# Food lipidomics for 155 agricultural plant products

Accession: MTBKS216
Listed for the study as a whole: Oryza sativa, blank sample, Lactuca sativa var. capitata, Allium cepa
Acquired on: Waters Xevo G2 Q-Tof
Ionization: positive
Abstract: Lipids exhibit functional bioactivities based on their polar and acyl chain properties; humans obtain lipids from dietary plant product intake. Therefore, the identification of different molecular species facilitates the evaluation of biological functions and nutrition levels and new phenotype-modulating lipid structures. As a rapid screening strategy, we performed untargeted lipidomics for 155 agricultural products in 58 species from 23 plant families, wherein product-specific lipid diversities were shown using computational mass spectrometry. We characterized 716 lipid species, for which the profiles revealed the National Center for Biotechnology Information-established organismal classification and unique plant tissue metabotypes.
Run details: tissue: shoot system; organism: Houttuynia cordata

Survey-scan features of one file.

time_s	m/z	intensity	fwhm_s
679	361.310	2.1e3	12
680	171.147	5.3e2	2
680	1114.072	3.7e2	2
680	251.190	3.3e2	3
680	1261.144	5.3e2	2
680	114.090	5.9e2	2
680	716.510	4.1e2	2
681	279.159	3.5e2	2
681	170.125	8.2e2	3
681	1067.048	7.4e2	3
681	1016.933	3.4e2	1
681	990.926	4.4e2	2
681	190.956	9.3e2	3
681	171.153	3.4e2	5
681	1069.999	2.8e2	1
682	943.924	5.0e2	3
682	427.386	4.3e2	3
682	362.316	8.4e2	1
682	155.113	5.2e2	2
682	873.583	3.8e2	4
682	137.107	3.8e2	2
683	1114.059	6.6e2	2
683	1016.965	3.2e2	5
683	427.374	5.4e2	2
683	392.288	4.7e2	2
683	170.134	5.9e2	3
683	1068.992	5.3e2	3
684	1067.026	8.8e2	3
684	219.176	2.7e2	4
684	171.147	4.4e2	5
684	1043.983	3.7e2	2
684	155.116	3.4e2	3
684	151.120	2.7e2	2
684	169.133	1.1e3	8
684	207.158	3.5e2	5
685	183.151	4.3e2	2
685	199.168	2.9e2	3
685	190.958	8.5e2	7
685	279.162	3.0e2	3
685	690.509	3.0e2	3
